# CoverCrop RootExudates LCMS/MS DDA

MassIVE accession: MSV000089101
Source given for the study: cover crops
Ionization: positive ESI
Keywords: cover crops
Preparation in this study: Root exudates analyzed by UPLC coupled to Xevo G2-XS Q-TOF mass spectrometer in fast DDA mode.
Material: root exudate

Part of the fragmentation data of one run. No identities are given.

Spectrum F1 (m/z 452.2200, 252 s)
138.0634[802]  151.0369[621]  215.0737[666]  306.1331[681]  310.0218[621]
332.1665[590]  337.2094[999]  401.1037[605]  407.2280[742]  434.1698[666]

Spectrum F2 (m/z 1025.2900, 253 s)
127.0435[112]  271.0801[180]  287.0572[999]  287.0774[105]  289.0922[205]
397.1159[108]  415.1237[235]  433.1299[183]  541.1897[241]  865.2655[105]

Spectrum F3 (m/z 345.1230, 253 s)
92.0522[713]  149.0331[728]  156.0645[571]  173.0845[699]  200.1104[642]
221.0440[642]  240.1969[571]  287.1573[999]  289.0720[542]  316.2029[500]

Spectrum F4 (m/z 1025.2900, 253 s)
127.0382[152]  271.0844[254]  272.0981[152]  287.0563[999]  289.0921[210]
349.1176[139]  397.1119[304]  415.1292[208]  433.1341[197]  433.1523[200]

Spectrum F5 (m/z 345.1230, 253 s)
115.0618[676]  148.0811[999]  154.0137[738]  169.1054[830]  171.1256[784]
210.0302[599]  226.8727[599]  229.0864[630]  275.1096[646]  287.1522[630]

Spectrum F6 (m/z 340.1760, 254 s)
91.0577[356]  105.0627[266]  105.0738[603]  119.0837[429]  119.0922[325]
121.0995[421]  121.1082[395]  147.1168[999]  147.1240[415]  258.1819[731]

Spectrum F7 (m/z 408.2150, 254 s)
127.9536[398]  133.0939[434]  253.0482[463]  318.2132[407]  319.1998[999]
322.0931[355]  336.2411[651]  337.2163[699]  390.1619[470]  390.2722[506]

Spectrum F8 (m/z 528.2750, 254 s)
108.0586[640]  124.0797[905]  180.0055[609]  261.0492[702]  274.0634[640]
283.1077[874]  377.1195[999]  437.1245[609]  457.1967[640]  466.1896[640]

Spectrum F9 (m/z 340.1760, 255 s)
91.0576[261]  105.0683[267]  105.0749[659]  119.0840[239]  121.1053[412]
130.0859[349]  147.1134[999]  147.1198[988]  149.0285[305]  322.2067[249]

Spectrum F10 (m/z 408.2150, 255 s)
103.0254[533]  167.9995[935]  214.0821[541]  219.0770[935]  318.2173[970]
319.1982[999]  327.0878[629]  336.2249[650]  390.1687[821]  408.2099[900]

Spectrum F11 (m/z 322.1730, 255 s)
91.0553[192]  105.0675[221]  105.0728[506]  119.0869[556]  121.1016[280]
147.1152[999]  147.1235[461]  148.1246[203]  175.1114[249]  240.1427[209]

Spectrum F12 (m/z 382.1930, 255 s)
99.0786[226]  103.0458[142]  130.0862[143]  147.1168[999]  147.1267[247]
172.0327[175]  193.1175[157]  198.0811[163]  305.1907[151]  365.1916[503]

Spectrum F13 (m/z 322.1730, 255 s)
79.0512[72]  91.0539[240]  105.0717[465]  119.0846[316]  121.1040[156]
147.1194[999]  148.1232[97]  165.1258[151]  193.1188[70]  204.9849[136]

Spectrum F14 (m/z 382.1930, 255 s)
105.0709[155]  119.0859[436]  121.1024[209]  147.1214[999]  148.1243[299]
162.0622[198]  193.1236[161]  240.0903[204]  309.1373[146]  321.2534[232]

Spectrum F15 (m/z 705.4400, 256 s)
214.1285[298]  247.1366[253]  295.2086[253]  333.1000[214]  375.1115[292]
470.1548[999]  471.2602[298]  668.6628[214]  682.7854[344]  688.2543[305]

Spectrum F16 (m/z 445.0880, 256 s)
203.0402[72]  295.0618[999]  296.0666[213]  321.0818[94]  325.0728[195]
349.0726[279]  361.0678[162]  361.0789[64]  373.0667[75]  391.0875[56]

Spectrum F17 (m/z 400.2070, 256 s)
105.0709[96]  121.1016[155]  121.1078[69]  130.0878[125]  147.1181[999]
148.1203[87]  165.1259[175]  175.1157[67]  193.1235[309]  322.1994[97]

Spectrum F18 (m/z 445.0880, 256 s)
260.1629[104]  295.0616[999]  296.0695[299]  321.0786[148]  325.0744[243]
344.1936[92]  349.0761[406]  361.0699[118]  363.0913[129]  373.0667[105]

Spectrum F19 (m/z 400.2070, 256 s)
105.0705[106]  119.0853[108]  121.1004[115]  130.0871[94]  147.1176[999]
165.1256[101]  175.1123[99]  193.1246[328]  194.1316[61]  322.2056[103]

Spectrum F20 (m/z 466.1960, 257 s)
104.1098[544]  167.0419[321]  184.0699[999]  184.0815[473]  295.1261[405]
295.9840[468]  320.1757[457]  385.2056[368]  385.9706[310]  385.9894[871]

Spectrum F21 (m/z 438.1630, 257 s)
111.0500[86]  132.0377[95]  294.2319[88]  346.2521[91]  351.1777[113]
357.0206[999]  358.0238[178]  393.1803[421]  393.1980[225]  408.2512[115]

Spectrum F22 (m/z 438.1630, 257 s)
132.0694[114]  145.0684[69]  178.1206[91]  285.0267[84]  322.2574[77]
349.1425[149]  357.0215[999]  375.0288[131]  393.1903[471]  408.2551[114]

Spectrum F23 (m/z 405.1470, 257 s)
91.0650[90]  104.1176[80]  140.9997[77]  154.1048[230]  277.1680[105]
284.2362[145]  346.2170[76]  347.1673[999]  348.1732[102]  388.1883[76]

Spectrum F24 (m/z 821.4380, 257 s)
129.0690[31]  422.2188[999]  423.2095[61]  423.2257[154]  558.1106[30]
613.1302[35]  619.3571[85]  691.2668[56]  741.3744[47]

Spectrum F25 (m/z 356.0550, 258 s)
112.1125[137]  114.0888[345]  148.1186[188]  149.0250[581]  150.0288[134]
155.9911[166]  167.9968[167]  204.9804[999]  338.1636[152]  353.0106[319]

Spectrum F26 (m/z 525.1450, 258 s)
227.0577[173]  301.0964[999]  301.1100[239]  302.1008[151]  395.1657[311]
395.1801[141]  463.2876[98]  481.1544[97]  481.1796[216]  525.1523[173]

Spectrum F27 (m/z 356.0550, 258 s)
114.0878[418]  114.0939[409]  114.1011[204]  149.0255[999]  155.9890[216]
196.1756[336]  204.9847[670]  213.1834[183]  338.1700[156]  352.9979[196]

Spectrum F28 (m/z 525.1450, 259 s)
227.0572[109]  227.0657[134]  261.0548[73]  301.0958[999]  302.0977[105]
395.1699[569]  395.1932[87]  412.1749[73]  481.1699[85]  507.1556[79]

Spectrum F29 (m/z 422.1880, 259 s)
156.0629[653]  196.1852[858]  202.0797[641]  293.1425[692]  340.9829[997]
345.1858[858]  360.2179[628]  362.1921[845]  365.1267[999]  405.2087[615]

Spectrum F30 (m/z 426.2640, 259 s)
112.1172[189]  139.0741[144]  147.0908[202]  196.1297[149]  196.1400[331]
213.1620[999]  214.1427[376]  214.1643[182]  227.1700[149]  409.1834[255]

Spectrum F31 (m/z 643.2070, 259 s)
156.0687[246]  191.1126[166]  265.1242[226]  287.1111[194]  301.1005[178]
381.0859[999]  422.0533[194]  525.1429[202]  530.1910[178]  534.1536[198]

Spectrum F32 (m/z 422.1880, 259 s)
149.0266[876]  152.0677[737]  249.1088[812]  282.0979[999]  309.1376[799]
340.9724[587]  362.1874[550]  362.1996[603]  363.2061[662]  404.2301[562]

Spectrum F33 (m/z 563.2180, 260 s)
89.0591[352]  89.0651[88]  133.0878[776]  177.1156[659]  265.0817[91]
285.1342[136]  301.0970[999]  302.0920[121]  545.2781[90]  547.3349[99]

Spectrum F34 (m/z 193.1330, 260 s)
91.0561[103]  91.0635[113]  92.0318[106]  105.0715[181]  107.0496[133]
111.0915[999]  133.0066[99]  134.0213[147]  134.9917[103]  160.9939[108]

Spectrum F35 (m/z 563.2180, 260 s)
89.0607[558]  133.0871[999]  177.1125[366]  177.1242[57]  184.0744[55]
221.1358[43]  265.1703[96]  301.0999[78]  371.2296[43]  547.3419[85]

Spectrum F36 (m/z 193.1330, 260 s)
77.0414[173]  79.9904[275]  79.9964[227]  93.9907[244]  107.0489[183]
111.0935[999]  121.0261[236]  134.0189[258]  134.9931[301]  135.0447[190]

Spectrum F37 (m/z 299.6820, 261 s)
83.0891[178]  114.0863[166]  114.0933[999]  143.1201[134]  148.1253[140]
182.1532[199]  196.1746[185]  198.0960[153]  210.1528[137]  227.0743[132]

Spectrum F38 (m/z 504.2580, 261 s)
86.0968[210]  86.1034[79]  132.1044[999]  147.1144[230]  193.1205[212]
211.1317[219]  324.2173[505]  324.2294[117]  357.2422[69]  504.2579[137]

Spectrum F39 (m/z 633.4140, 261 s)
132.0427[701]  316.0751[492]  429.2266[999]  455.1007[641]  476.2915[537]
500.2374[537]  538.7338[507]  550.2407[537]  572.2112[537]  611.7478[626]

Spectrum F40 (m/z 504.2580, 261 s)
86.1013[114]  132.1040[999]  193.1178[128]  234.1310[114]  237.0813[110]
253.0630[116]  324.2198[451]  331.1466[143]  342.2281[132]  344.2904[110]

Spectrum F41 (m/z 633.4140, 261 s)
289.1146[802]  311.1870[893]  337.0741[711]  383.6997[999]  423.1992[606]
461.2000[621]  529.7623[500]  563.2933[696]  565.1462[575]  593.1812[939]

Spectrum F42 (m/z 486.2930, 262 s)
114.0909[309]  114.0995[486]  210.1542[942]  228.1564[525]  245.1881[235]
323.2377[329]  341.2415[999]  341.2576[256]  358.2804[264]  468.3165[236]

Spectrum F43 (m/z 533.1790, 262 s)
204.9836[999]  309.0351[291]  352.9977[567]  371.0045[237]  387.1671[330]
429.0394[264]  429.0633[283]  433.0622[288]  474.2419[342]  523.7927[237]

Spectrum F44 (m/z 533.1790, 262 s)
177.1257[129]  204.9818[999]  204.9919[293]  250.9830[274]  309.0323[261]
353.0012[747]  371.0053[273]  371.0196[200]  394.1696[119]  429.0467[203]

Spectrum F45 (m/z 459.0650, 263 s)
111.0504[128]  149.0219[271]  150.0277[136]  329.1654[91]  333.0589[999]
334.0651[97]  337.0241[205]  340.1725[167]  377.1859[93]  441.1248[109]

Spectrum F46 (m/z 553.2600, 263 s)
125.0223[699]  131.0916[899]  138.1009[766]  149.0390[999]  167.1072[633]
390.9667[683]  400.1821[783]  491.1779[816]  499.3271[949]  535.2663[866]

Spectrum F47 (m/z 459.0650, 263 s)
121.1082[268]  136.0718[283]  149.0211[618]  180.1159[263]  291.0617[293]
293.0994[317]  333.0561[999]  333.0678[714]  334.0700[421]  441.2838[278]

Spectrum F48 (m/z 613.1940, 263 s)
156.0604[351]  184.0774[814]  243.1981[416]  325.1360[342]  325.1518[388]
325.1893[388]  427.1986[425]  463.2753[361]  509.0928[842]  551.0258[999]

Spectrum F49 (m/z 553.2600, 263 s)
86.0598[400]  184.0755[442]  243.0302[515]  345.6997[999]  394.7536[421]
464.2321[474]  479.6856[474]  491.1609[536]  518.2326[474]  536.2789[474]

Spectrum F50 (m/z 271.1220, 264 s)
83.0882[376]  107.0959[693]  131.0563[682]  141.0478[999]  176.0215[341]
177.0508[376]  185.0740[576]  191.1114[435]  225.1503[364]  226.0889[729]

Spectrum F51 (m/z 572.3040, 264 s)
179.1138[582]  295.1457[480]  371.0809[531]  374.1230[594]  411.0051[695]
411.1035[786]  482.6786[999]  491.2740[556]  499.7475[594]  527.7280[544]

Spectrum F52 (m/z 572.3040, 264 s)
145.0524[649]  174.1518[584]  193.1323[999]  208.0235[701]  287.1556[545]
311.0541[584]  360.1688[765]  412.1727[571]  444.0836[739]  521.8172[597]

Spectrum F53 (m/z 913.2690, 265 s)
117.0550[39]  127.0393[39]  141.0542[87]  159.0648[118]  287.0559[999]
288.0592[113]  329.0687[55]  607.1674[120]

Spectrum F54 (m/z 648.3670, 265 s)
89.0583[343]  133.0834[897]  133.0932[999]  155.0690[396]  261.1355[467]
349.1909[266]  362.1969[418]  375.2062[206]  523.1379[478]  631.3607[491]

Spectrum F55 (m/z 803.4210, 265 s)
135.1237[10]  457.2360[12]  482.4045[18]  496.1444[12]  532.1132[13]
586.1797[9]  624.0078[12]  703.4666[13]  794.9496[18]  803.4257[999]

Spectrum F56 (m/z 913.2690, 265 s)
141.0547[89]  141.0636[43]  159.0648[82]  177.0769[50]  287.0554[999]
288.0591[122]  321.1154[46]  329.0717[33]  607.1668[148]  608.1696[54]

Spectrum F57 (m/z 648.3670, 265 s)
89.0609[391]  133.0869[959]  173.0863[394]  177.1098[300]  177.1202[320]
243.1207[379]  362.2021[672]  631.3387[360]  631.3652[999]  632.3584[285]

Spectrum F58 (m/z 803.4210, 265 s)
163.0636[9]  413.2250[12]  454.0659[9]  466.0936[9]  508.7585[11]
513.0633[15]  516.2438[9]  586.2503[13]  741.1613[15]  803.4264[999]

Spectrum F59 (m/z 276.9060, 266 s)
92.0354[155]  94.0472[93]  107.0133[282]  119.0849[161]  121.0358[87]
122.0389[155]  150.0332[999]  151.0347[92]  233.9213[90]  261.9160[91]

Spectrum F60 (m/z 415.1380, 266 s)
89.0608[47]  127.0788[37]  133.0854[114]  143.1055[44]  153.0211[46]
156.1392[55]  209.0492[317]  227.0612[999]  228.0679[104]  243.1881[40]

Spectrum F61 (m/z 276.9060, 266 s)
79.0154[73]  94.0407[99]  95.0942[80]  107.0125[327]  117.0707[86]
119.0878[94]  150.0315[999]  151.0341[123]  170.0715[97]  233.9171[225]

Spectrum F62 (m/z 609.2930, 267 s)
229.1428[327]  250.1221[275]  311.1863[999]  321.1296[339]  321.1820[384]
420.7152[231]  463.2253[225]  565.1475[301]  568.3641[231]  574.4031[237]

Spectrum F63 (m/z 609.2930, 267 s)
236.0154[536]  302.0382[633]  321.1795[999]  339.1316[791]  355.0809[670]
388.0771[718]  548.1196[572]  564.2436[548]  566.1719[779]  591.2084[572]

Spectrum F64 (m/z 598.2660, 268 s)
309.1670[80]  310.1647[33]  311.1854[999]  464.9936[31]  538.2557[119]
538.2760[78]  539.2559[34]  539.2749[38]

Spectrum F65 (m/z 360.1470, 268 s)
177.0597[896]  199.1236[271]  255.1165[343]  273.1094[298]  273.1258[999]
283.1028[327]  283.1169[293]  285.1352[266]  303.1753[349]  305.1687[293]

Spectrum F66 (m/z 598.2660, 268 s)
184.9706[97]  291.2013[52]  309.1741[72]  310.1737[65]  311.1786[999]
311.1924[655]  473.1183[62]  473.1385[86]  538.2667[333]  538.2924[58]

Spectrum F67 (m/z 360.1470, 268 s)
105.0696[363]  137.0313[315]  255.1172[272]  261.1678[259]  273.1270[999]
273.1372[331]  283.1082[520]  283.1200[224]  303.1758[340]  342.1326[270]

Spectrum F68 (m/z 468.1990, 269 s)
108.0470[63]  126.0556[396]  207.0672[120]  208.1363[394]  209.1453[95]
279.0869[65]  432.2029[736]  433.2062[117]  450.2151[999]  451.2110[129]

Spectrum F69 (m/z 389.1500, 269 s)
112.1087[197]  165.0626[516]  226.0554[240]  260.8738[271]  284.2034[240]
289.0895[214]  331.1664[999]  331.1811[247]  345.1442[249]  353.1735[232]

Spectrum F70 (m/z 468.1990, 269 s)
126.0551[503]  126.0626[126]  207.0657[185]  208.1326[430]  208.1440[104]
432.2046[985]  433.1935[115]  433.2130[186]  450.2160[999]  451.2191[249]

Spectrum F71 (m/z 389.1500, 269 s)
149.0275[284]  151.0416[273]  223.0760[247]  223.1465[247]  273.1037[249]
280.0922[247]  331.1746[999]  358.1913[242]  381.7154[226]  389.1452[516]

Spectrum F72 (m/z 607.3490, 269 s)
89.0600[114]  89.0663[87]  131.0746[140]  133.0870[999]  177.1107[410]
299.0810[82]  305.1808[83]  347.2180[85]  381.1521[114]  482.1764[83]

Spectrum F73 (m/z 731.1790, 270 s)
97.0288[60]  127.0391[999]  145.0516[194]  271.0825[97]  287.0532[213]
287.0659[137]  555.1190[58]  596.1496[70]  599.1672[70]  717.1477[62]

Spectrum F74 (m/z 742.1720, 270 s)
110.0782[25]  391.0677[20]  473.1360[33]  679.1608[146]  679.1972[27]
679.6613[71]  679.6964[23]  680.1592[37]  680.1882[33]  742.1793[999]

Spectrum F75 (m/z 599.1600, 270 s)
311.0911[34]  311.1733[280]  311.1857[999]  312.1838[101]  312.1951[154]
390.1371[53]  460.1303[47]  473.1245[217]  568.7874[40]  599.1570[598]

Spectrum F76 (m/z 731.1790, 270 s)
109.0303[120]  127.0397[999]  145.0493[281]  145.0582[101]  205.0758[91]
271.0812[151]  287.0568[323]  287.0728[90]  476.1021[71]  599.1593[233]

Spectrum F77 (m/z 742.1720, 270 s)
485.1307[30]  534.6441[60]  572.7423[26]  607.1444[25]  679.1456[65]
679.1693[171]  679.6595[133]  680.1686[54]  727.1122[25]  742.1815[999]

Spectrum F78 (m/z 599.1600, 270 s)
265.1153[58]  311.1844[999]  312.1856[76]  312.2024[90]  473.1302[247]
474.1396[97]  481.1480[45]  557.1336[40]  581.3179[39]  599.1588[738]

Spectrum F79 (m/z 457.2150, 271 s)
86.0950[76]  157.0862[145]  208.1395[81]  291.0186[90]  355.1705[94]
382.2559[86]  399.2032[126]  439.1990[115]  439.2406[102]  457.2151[999]

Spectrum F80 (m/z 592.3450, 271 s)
89.0580[136]  89.0648[469]  133.0796[283]  133.0857[999]  209.0462[219]
287.0575[586]  311.1947[154]  331.1970[229]  518.1302[144]  534.7380[186]

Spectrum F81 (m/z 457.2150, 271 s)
135.0710[380]  253.1398[454]  263.1470[611]  283.1537[999]  301.1052[396]
325.1339[561]  385.1888[453]  416.1700[363]  438.3154[454]  439.2288[892]

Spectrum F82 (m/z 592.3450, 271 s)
89.0613[597]  90.0599[191]  133.0814[444]  133.0927[999]  134.0926[166]
287.0465[206]  287.0584[380]  305.1409[170]  367.1867[191]  427.1632[279]

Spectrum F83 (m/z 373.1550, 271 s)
137.0841[602]  147.1224[760]  154.0485[692]  165.8634[692]  184.0301[615]
247.0976[538]  253.1075[666]  292.1704[641]  315.1455[999]  333.1429[602]

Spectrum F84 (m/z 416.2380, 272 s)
74.0215[99]  74.0280[77]  83.0880[82]  83.0947[123]  156.1006[999]
156.1124[201]  214.1455[142]  299.0960[75]  334.1662[130]  370.2578[150]

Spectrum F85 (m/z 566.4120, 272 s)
184.0658[266]  309.1599[252]  311.1796[308]  435.3394[360]  499.2810[560]
506.2845[301]  519.2755[266]  548.4112[999]  548.4339[374]  549.4407[364]

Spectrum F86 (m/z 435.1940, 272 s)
119.0862[121]  276.1264[149]  377.2130[999]

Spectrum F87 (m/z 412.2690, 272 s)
114.0923[999]  196.1872[314]  209.1680[255]  212.1763[314]  212.1871[241]
218.1205[248]  322.2485[244]  326.2776[237]  394.2013[289]  395.1831[366]

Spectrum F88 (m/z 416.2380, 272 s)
86.1016[120]  104.1168[165]  156.1029[999]  156.1092[321]  157.1068[189]
168.1373[139]  300.0138[128]  338.0506[326]  356.0622[142]  399.1650[144]

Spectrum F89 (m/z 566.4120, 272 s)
104.1028[552]  184.0717[529]  209.1762[494]  299.2447[517]  388.2590[599]
416.1542[999]  435.4174[482]  548.3078[999]  548.4076[670]  548.4308[654]

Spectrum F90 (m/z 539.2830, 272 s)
111.0485[822]  129.1015[612]  266.1101[757]  413.2694[612]  440.1964[661]
499.3331[596]  512.2472[886]  521.1680[709]  521.2147[661]  522.2543[999]

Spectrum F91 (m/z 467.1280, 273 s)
108.0497[340]  126.0515[253]  132.0904[203]  208.1341[202]  277.0508[270]
299.0642[160]  305.1111[157]  432.1984[739]  432.2191[504]  450.2134[999]

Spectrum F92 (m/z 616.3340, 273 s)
287.0885[486]  296.1465[526]  397.1415[696]  404.1345[486]  478.7116[999]
486.0298[486]  572.2149[723]  575.1006[473]  590.3047[539]  607.4010[539]

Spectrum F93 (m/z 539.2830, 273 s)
127.0878[673]  156.1112[999]  197.0514[653]  227.1729[918]  261.1896[653]
357.0666[734]  365.1690[836]  476.4595[673]  521.2582[883]  522.2766[938]

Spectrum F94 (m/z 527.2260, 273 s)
157.0842[643]  173.1319[677]  335.0976[609]  349.1824[694]  392.0888[914]
412.2141[745]  418.2481[999]  421.1569[576]  496.7391[813]  512.3344[830]

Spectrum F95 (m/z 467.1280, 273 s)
126.0557[407]  147.0444[194]  175.0412[199]  208.1378[552]  243.0883[190]
327.1243[226]  419.3602[267]  432.2003[787]  450.1239[203]  450.2084[999]

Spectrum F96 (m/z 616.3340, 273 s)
217.0926[714]  383.1382[699]  410.2066[557]  426.1150[571]  430.9380[571]
490.2284[714]  491.1505[542]  520.6786[999]  563.2158[514]  580.2211[542]

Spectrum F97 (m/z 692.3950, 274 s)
89.0630[292]  133.0869[343]  173.0817[120]  177.1154[296]  221.1414[232]
349.1923[125]  393.2167[188]  675.3627[256]  675.3856[999]  676.3898[404]

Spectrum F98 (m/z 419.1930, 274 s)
112.1118[212]  112.1167[67]  170.0528[31]  301.1558[33]  305.1582[999]
306.1611[83]  308.1801[33]  361.1811[43]  375.2346[33]  389.2168[129]

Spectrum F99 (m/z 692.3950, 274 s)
87.0447[179]  89.0624[181]  133.0857[891]  133.0950[283]  155.0691[239]
177.1190[428]  675.3874[999]  676.3778[292]  676.4002[297]  692.3990[619]

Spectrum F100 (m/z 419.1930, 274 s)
112.1146[93]  187.1051[39]  305.1583[999]  306.1554[38]  306.1667[87]
309.0972[37]  316.1901[47]  389.2065[73]  389.2210[44]  419.1923[72]
